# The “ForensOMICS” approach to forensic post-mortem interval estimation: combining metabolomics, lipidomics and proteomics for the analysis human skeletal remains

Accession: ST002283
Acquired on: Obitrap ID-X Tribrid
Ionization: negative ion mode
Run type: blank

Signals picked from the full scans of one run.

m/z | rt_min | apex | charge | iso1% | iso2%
411.249 | 1.68 | 5.4e4 | - | - | -
609.005 | 1.68 | 4.4e4 | - | - | -
552.959 | 1.69 | 4.9e4 | - | - | -
356.170 | 1.69 | 4.5e4 | - | - | -
573.023 | 1.69 | 4.5e4 | - | - | -
462.961 | 1.69 | 1.6e6 | 1 | 11 | 1
418.971 | 1.69 | 3.4e5 | 1 | 8 | -
789.246 | 1.69 | 7.4e4 | 1 | 37 | -
757.144 | 1.69 | 6.8e4 | - | - | -
354.029 | 1.69 | 6.1e4 | - | - | -
611.039 | 1.69 | 5.1e4 | - | - | -
595.005 | 1.69 | 4.5e4 | - | - | -
948.954 | 1.69 | 1.1e5 | 1 | 30 | -
597.977 | 1.69 | 9.9e4 | - | - | -
438.268 | 1.69 | 4.7e4 | - | - | -
470.988 | 1.69 | 4.2e4 | - | - | -
502.977 | 1.69 | 4.2e4 | - | - | -
518.989 | 1.70 | 4.1e5 | 1 | 14 | 24
494.968 | 1.70 | 8.6e4 | - | - | -
567.989 | 1.70 | 6.2e4 | - | - | -
467.996 | 1.70 | 4.9e4 | - | - | -
517.993 | 1.70 | 2.0e5 | - | - | -
568.986 | 1.70 | 1.2e5 | 1 | 14 | 22
468.992 | 1.70 | 1.1e5 | - | - | -
476.977 | 1.70 | 4.8e4 | - | - | -
512.958 | 1.71 | 4.1e5 | 1 | 11 | -
534.982 | 1.71 | 4.7e5 | 1 | 13 | -
506.987 | 1.71 | 1.4e5 | 1 | 13 | -
519.277 | 1.71 | 7.1e4 | - | - | -
468.968 | 1.71 | 6.4e4 | - | - | -
442.991 | 1.72 | 6.3e4 | - | - | -
396.846 | 1.72 | 5.6e4 | - | - | -
464.834 | 1.72 | 5.1e4 | - | - | -
532.821 | 1.72 | 8.1e4 | - | - | -
518.280 | 1.72 | 5.6e4 | - | - | -
562.955 | 1.73 | 9.4e4 | - | - | -
666.057 | 1.73 | 3.1e5 | 1 | 45 | 17
475.270 | 1.73 | 1.3e5 | - | - | -
474.273 | 1.75 | 6.5e4 | - | - | -
369.084 | 1.75 | 7.2e4 | - | - | -
866.798 | 1.76 | 1.1e5 | - | - | -
934.785 | 1.76 | 8.6e4 | - | - | -
420.282 | 1.76 | 5.8e4 | - | - | -
633.364 | 1.77 | 5.1e4 | - | - | -
366.086 | 1.77 | 4.7e4 | - | - | -
367.085 | 1.77 | 4.5e4 | - | - | -
368.081 | 1.77 | 3.1e5 | - | - | -
459.007 | 1.77 | 5.9e4 | - | - | -
758.864 | 1.77 | 5.0e4 | - | - | -
928.831 | 1.79 | 8.7e4 | 1 | 26 | -
422.281 | 1.79 | 6.8e4 | - | - | -
741.057 | 1.79 | 5.5e4 | - | - | -
996.818 | 1.79 | 4.6e4 | - | - | -
809.044 | 1.79 | 4.6e4 | - | - | -
622.889 | 1.79 | 4.2e4 | - | - | -
860.844 | 1.79 | 1.5e5 | - | - | -
800.844 | 1.79 | 6.5e4 | - | - | -
769.827 | 1.79 | 6.3e4 | - | - | -
902.825 | 1.79 | 4.8e4 | - | - | -
517.317 | 1.79 | 4.8e4 | - | - | -
1002.771 | 1.80 | 5.9e4 | - | - | -
868.832 | 1.80 | 5.4e4 | - | - | -
970.812 | 1.80 | 4.3e4 | - | - | -
656.883 | 1.80 | 7.1e5 | 1 | 12 | -
792.857 | 1.80 | 2.6e5 | - | - | -
698.864 | 1.80 | 1.1e5 | 1 | 18 | -
522.913 | 1.80 | 6.2e4 | - | - | -
667.847 | 1.80 | 5.7e4 | - | - | -
910.812 | 1.80 | 5.5e4 | - | - | -
811.807 | 1.80 | 4.5e4 | - | - | -
690.877 | 1.81 | 6.0e4 | - | - | -
803.821 | 1.81 | 5.5e4 | - | - | -
630.878 | 1.81 | 5.5e4 | - | - | -
1018.747 | 1.81 | 6.0e4 | - | - | -
521.912 | 1.82 | 1.5e5 | - | - | -
662.837 | 1.82 | 1.5e5 | - | - | -
664.870 | 1.82 | 7.7e4 | - | - | -
834.838 | 1.82 | 6.9e4 | - | - | -
673.070 | 1.82 | 6.8e4 | - | - | -
810.832 | 1.82 | 5.5e4 | - | - | -
526.864 | 1.82 | 1.8e5 | - | - | -
513.017 | 1.82 | 1.8e5 | - | - | -
447.142 | 1.82 | 8.3e4 | 1 | 36 | -
493.318 | 1.82 | 5.1e4 | - | - | -
583.116 | 1.82 | 5.0e4 | - | - | -
380.158 | 1.82 | 4.8e4 | - | - | -
829.827 | 1.82 | 4.3e4 | - | - | -
452.921 | 1.83 | 1.8e6 | - | - | -
724.870 | 1.83 | 4.6e5 | 1 | 13 | -
401.121 | 1.83 | 2.0e5 | - | - | -
730.824 | 1.83 | 1.4e5 | - | - | -
798.811 | 1.83 | 1.4e5 | 1 | 23 | -
542.838 | 1.83 | 1.3e5 | - | - | -
537.096 | 1.83 | 1.2e5 | - | - | -
483.124 | 1.83 | 1.0e5 | - | - | -
732.857 | 1.83 | 1.0e5 | 1 | 25 | -
714.840 | 1.83 | 9.2e4 | - | - | -
646.854 | 1.83 | 9.1e4 | - | - | -
1012.792 | 1.83 | 8.6e4 | - | - | -
421.225 | 1.83 | 7.8e4 | - | - | -
